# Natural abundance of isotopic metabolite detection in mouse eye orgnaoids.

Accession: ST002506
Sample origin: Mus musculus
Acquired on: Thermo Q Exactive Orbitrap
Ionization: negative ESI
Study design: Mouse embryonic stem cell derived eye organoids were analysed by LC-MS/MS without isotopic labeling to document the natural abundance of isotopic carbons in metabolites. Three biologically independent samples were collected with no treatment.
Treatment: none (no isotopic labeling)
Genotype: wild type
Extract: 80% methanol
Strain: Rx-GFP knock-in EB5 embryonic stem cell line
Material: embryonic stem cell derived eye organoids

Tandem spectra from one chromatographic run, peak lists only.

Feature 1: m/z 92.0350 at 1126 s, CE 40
64.6032 ... 16, 74.0244 ... 23, 83.3062 ... 17, 89.9827 ... 14, 92.0351 ... 1000

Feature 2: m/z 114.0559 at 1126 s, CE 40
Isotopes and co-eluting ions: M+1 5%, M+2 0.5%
114.0560 ... 1000

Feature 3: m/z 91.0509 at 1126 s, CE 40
56.3745 ... 12, 63.9125 ... 14, 66.6253 ... 13, 82.1419 ... 13, 91.0511 ... 1000

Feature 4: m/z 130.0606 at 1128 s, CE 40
70.0482 ... 162, 85.0577 ... 135, 86.0437 ... 154, 99.0476 ... 1000, 112.0500 ... 322, 130.0613 ... 628

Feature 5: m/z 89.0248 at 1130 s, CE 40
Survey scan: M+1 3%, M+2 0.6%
54.3316 ... 24, 56.5221 ... 22, 57.3719 ... 23, 65.7104 ... 25, 84.6449 ... 24, 89.0249 ... 1000

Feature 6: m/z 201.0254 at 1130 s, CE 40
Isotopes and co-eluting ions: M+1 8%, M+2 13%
59.0137 ... 1000, 157.0357 ... 90

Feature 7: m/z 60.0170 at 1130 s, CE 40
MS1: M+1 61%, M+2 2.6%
60.0171 ... 1000

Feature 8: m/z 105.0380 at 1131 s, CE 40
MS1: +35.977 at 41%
58.0289 ... 53, 61.0204 ... 532, 76.0397 ... 1000, 105.0382 ... 435

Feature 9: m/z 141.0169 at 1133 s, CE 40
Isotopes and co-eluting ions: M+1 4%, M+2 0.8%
59.0137 ... 1000

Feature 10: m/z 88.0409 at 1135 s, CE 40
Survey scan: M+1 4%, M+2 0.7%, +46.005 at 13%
50.3638 ... 11, 61.6833 ... 14, 65.3653 ... 13, 67.6497 ... 12, 67.6661 ... 11, 71.5503 ... 12, 72.8179 ... 14, 88.0408 ... 1000

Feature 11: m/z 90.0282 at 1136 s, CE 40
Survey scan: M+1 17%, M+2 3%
58.0631 ... 15, 72.0173 ... 34, 88.0127 ... 17, 90.0283 ... 1000

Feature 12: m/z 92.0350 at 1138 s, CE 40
50.0924 ... 17, 65.7302 ... 17, 74.0241 ... 24, 81.3541 ... 18, 83.5694 ... 19, 86.7694 ... 20, 92.0351 ... 1000

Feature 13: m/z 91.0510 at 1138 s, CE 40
53.0182 ... 11, 65.8821 ... 12, 91.0510 ... 1000

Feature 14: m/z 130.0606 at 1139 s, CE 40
69.9815 ... 118, 70.0483 ... 216, 74.9417 ... 129, 86.9061 ... 133, 99.0475 ... 1000, 112.0500 ... 222, 123.0543 ... 127, 126.0185 ... 150, 130.0613 ... 652

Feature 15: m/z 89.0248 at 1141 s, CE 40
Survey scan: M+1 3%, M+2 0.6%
56.7432 ... 19, 89.0249 ... 1000

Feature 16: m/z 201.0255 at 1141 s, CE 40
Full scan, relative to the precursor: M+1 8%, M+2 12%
59.0137 ... 1000, 157.0356 ... 101

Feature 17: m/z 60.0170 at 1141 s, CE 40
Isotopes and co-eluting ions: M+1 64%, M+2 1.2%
60.0171 ... 1000

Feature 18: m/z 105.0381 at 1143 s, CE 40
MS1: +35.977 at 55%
61.0204 ... 463, 76.0397 ... 1000, 105.0382 ... 359

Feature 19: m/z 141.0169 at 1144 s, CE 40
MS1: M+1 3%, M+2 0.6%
59.0137 ... 1000

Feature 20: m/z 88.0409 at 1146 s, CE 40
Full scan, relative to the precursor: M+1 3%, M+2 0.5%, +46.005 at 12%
60.0341 ... 12, 79.5359 ... 16, 79.5515 ... 14, 88.0408 ... 1000

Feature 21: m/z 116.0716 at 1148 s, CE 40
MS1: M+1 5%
88.5946 ... 13, 107.6958 ... 13, 116.0716 ... 1000

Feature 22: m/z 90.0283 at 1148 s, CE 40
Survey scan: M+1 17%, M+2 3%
54.6758 ... 20, 58.5398 ... 23, 90.0283 ... 1000

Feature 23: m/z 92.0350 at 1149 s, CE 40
54.3992 ... 17, 56.2971 ... 18, 68.3228 ... 21, 70.4552 ... 22, 73.2401 ... 23, 75.5050 ... 21, 87.2993 ... 19, 92.0351 ... 1000

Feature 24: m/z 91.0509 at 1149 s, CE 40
77.3016 ... 18, 84.2045 ... 22, 91.0510 ... 1000

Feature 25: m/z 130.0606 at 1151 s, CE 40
60.0600 ... 122, 67.9537 ... 104, 70.0484 ... 157, 75.0013 ... 115, 99.0476 ... 1000, 108.9096 ... 117, 112.0500 ... 237, 130.0613 ... 790

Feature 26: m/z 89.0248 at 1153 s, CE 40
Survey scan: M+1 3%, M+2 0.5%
59.1850 ... 24, 59.4669 ... 22, 64.8398 ... 21, 75.0493 ... 28, 89.0249 ... 1000

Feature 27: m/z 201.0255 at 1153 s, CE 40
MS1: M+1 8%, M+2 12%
59.0137 ... 1000, 157.0357 ... 98

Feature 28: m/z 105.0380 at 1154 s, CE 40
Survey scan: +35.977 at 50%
61.0204 ... 416, 76.0397 ... 1000, 105.0381 ... 422

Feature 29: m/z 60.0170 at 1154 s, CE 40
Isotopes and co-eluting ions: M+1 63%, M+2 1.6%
60.0171 ... 1000

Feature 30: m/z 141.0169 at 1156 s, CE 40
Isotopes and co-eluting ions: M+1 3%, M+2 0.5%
59.0137 ... 1000

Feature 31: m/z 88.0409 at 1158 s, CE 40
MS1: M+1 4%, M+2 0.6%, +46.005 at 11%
53.0381 ... 12, 53.5591 ... 12, 66.8140 ... 15, 72.1615 ... 15, 80.0181 ... 15, 88.0408 ... 1000

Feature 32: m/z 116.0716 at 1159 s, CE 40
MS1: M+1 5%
77.7800 ... 10, 91.3809 ... 11, 116.0716 ... 1000

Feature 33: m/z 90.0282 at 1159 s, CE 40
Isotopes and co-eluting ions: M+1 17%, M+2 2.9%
51.9272 ... 20, 63.6855 ... 19, 65.6463 ... 22, 78.0400 ... 25, 90.0284 ... 1000

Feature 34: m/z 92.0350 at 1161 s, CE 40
54.1883 ... 17, 65.4827 ... 18, 74.0241 ... 26, 75.4336 ... 22, 84.4503 ... 21, 92.0352 ... 1000

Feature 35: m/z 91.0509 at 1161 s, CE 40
51.3305 ... 11, 53.1250 ... 11, 55.5420 ... 12, 56.3408 ... 12, 56.4372 ... 12, 68.2810 ... 12, 71.1430 ... 14, 73.0205 ... 14, 81.2210 ... 14, 91.0511 ... 1000

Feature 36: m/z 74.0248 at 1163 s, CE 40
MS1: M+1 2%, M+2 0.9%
57.6847 ... 11, 57.9931 ... 13, 58.6744 ... 11, 60.7881 ... 12, 74.0248 ... 1000

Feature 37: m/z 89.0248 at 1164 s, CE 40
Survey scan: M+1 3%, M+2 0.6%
52.2079 ... 18, 57.0185 ... 19, 57.7748 ... 17, 58.6339 ... 17, 76.5585 ... 20, 78.1240 ... 19, 85.3156 ... 19, 89.0249 ... 1000

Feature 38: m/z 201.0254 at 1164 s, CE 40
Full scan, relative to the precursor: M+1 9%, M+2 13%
59.0137 ... 1000, 157.0357 ... 95

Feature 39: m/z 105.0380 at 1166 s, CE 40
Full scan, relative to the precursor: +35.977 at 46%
58.0287 ... 44, 61.0204 ... 451, 76.0397 ... 1000, 105.0382 ... 353

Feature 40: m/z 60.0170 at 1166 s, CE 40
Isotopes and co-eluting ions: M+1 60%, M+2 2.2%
60.0171 ... 1000

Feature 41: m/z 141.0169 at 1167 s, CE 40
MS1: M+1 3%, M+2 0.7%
59.0137 ... 1000

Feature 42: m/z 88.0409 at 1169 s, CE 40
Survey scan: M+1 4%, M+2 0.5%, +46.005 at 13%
54.0679 ... 16, 64.6891 ... 14, 71.3186 ... 19, 77.0042 ... 17, 81.4495 ... 15, 88.0408 ... 1000

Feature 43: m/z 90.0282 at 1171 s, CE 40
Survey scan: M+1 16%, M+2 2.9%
68.8695 ... 18, 72.0172 ... 32, 74.2353 ... 20, 88.0124 ... 30, 90.0283 ... 1000

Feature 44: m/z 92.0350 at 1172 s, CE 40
63.6483 ... 13, 64.1172 ... 18, 74.0239 ... 22, 78.6345 ... 15, 80.1865 ... 18, 92.0351 ... 1000

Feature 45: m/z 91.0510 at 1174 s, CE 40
75.4629 ... 13, 76.0584 ... 13, 86.8322 ... 13, 88.7987 ... 13, 91.0510 ... 1000

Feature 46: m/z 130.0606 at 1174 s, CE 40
70.0485 ... 217, 72.8878 ... 130, 99.0476 ... 1000, 112.0501 ... 226, 130.0610 ... 806

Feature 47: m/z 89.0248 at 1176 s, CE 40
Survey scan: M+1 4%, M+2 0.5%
89.0249 ... 1000, 89.2172 ... 25

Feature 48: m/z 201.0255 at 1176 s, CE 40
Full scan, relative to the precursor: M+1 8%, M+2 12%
59.0137 ... 1000, 157.0357 ... 98, 201.0255 ... 43

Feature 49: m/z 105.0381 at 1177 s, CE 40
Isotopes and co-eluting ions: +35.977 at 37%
61.0204 ... 467, 76.0397 ... 1000, 105.0381 ... 452

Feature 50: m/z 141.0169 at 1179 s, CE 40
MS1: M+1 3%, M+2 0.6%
59.0137 ... 1000

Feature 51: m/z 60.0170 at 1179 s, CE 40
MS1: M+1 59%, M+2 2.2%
60.0171 ... 1000

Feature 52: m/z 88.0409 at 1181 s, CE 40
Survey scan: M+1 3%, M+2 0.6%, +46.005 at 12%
73.5260 ... 14, 76.7315 ... 13, 80.8877 ... 14, 88.0408 ... 1000

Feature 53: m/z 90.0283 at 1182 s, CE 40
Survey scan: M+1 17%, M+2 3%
71.0818 ... 19, 71.9780 ... 18, 72.0172 ... 26, 75.8808 ... 18, 88.0128 ... 31, 90.0283 ... 1000

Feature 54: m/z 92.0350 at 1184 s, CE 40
52.5264 ... 19, 61.4568 ... 20, 67.3611 ... 20, 71.4188 ... 22, 92.0351 ... 1000

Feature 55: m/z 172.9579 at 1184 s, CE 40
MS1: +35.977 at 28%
131.0826 ... 62, 136.9368 ... 66, 154.9475 ... 1000

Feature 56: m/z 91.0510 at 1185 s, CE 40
51.8735 ... 10, 58.9455 ... 11, 73.4766 ... 11, 82.3584 ... 11, 82.8125 ... 11, 91.0510 ... 1000

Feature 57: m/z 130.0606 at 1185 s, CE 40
57.0003 ... 119, 65.9729 ... 136, 99.0476 ... 907, 130.0609 ... 1000

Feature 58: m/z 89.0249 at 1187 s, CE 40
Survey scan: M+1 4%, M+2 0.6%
54.1702 ... 15, 56.0296 ... 16, 60.7658 ... 13, 71.1262 ... 15, 89.0249 ... 1000

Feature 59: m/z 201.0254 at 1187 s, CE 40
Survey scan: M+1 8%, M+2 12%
59.0137 ... 1000, 157.0357 ... 91

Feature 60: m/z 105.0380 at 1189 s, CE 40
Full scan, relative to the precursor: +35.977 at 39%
61.0204 ... 395, 76.0397 ... 1000, 105.0382 ... 358
